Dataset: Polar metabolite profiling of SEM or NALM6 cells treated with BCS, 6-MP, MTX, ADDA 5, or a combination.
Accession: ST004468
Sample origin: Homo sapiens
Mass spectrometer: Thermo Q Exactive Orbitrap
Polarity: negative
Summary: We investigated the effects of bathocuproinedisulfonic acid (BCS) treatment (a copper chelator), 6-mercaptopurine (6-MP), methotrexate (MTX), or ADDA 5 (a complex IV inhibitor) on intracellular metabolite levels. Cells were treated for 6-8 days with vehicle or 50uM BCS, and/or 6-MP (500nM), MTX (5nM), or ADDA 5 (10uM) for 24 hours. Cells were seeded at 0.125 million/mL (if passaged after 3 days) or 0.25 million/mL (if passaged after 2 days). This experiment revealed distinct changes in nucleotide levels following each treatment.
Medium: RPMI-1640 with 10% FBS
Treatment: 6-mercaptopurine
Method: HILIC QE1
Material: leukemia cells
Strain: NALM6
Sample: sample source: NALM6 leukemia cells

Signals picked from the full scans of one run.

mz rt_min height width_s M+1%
625.950 3.20 7.1e6 14 -
261.966 3.20 7.0e6 3 -
199.983 3.20 6.8e6 8 -
321.985 3.20 6.8e6 5 -
189.992 3.20 5.9e6 6 -
201.002 3.20 5.5e6 6 -
277.996 3.20 5.4e6 3 -
164.018 3.20 5.3e6 6 -
277.976 3.20 5.1e6 11 -
175.010 3.20 4.9e6 6 -
228.979 3.20 4.1e6 8 -
305.971 3.20 3.7e6 11 -
378.989 3.20 3.6e6 8 21
261.975 3.20 3.5e6 10 -
200.974 3.20 3.3e6 6 -
260.969 3.20 3.2e6 6 -
293.969 3.20 3.1e6 5 -
206.990 3.20 3.0e6 6 -
208.974 3.20 2.8e6 6 -
95.014 3.20 2.8e6 6 -
366.970 3.20 2.8e6 8 -
108.975 3.20 2.7e6 6 -
367.972 3.20 2.7e6 3 -
184.979 3.20 2.6e6 6 -
236.969 3.20 2.4e6 8 -
261.959 3.20 2.4e6 8 -
333.043 3.20 2.3e6 12 -
205.974 3.20 2.2e6 6 -
202.987 3.20 2.2e6 6 -
174.002 3.20 2.2e6 6 -
226.009 3.20 2.1e6 6 -
353.975 3.20 2.1e6 8 -
460.961 3.20 2.0e6 10 -
230.995 3.20 1.9e6 8 -
178.992 3.20 1.9e6 6 -
173.007 3.20 1.9e6 6 -
96.960 3.20 1.9e6 10 -
185.987 3.20 1.8e6 6 -
140.990 3.20 1.8e6 5 -
141.019 3.20 1.5e6 6 -
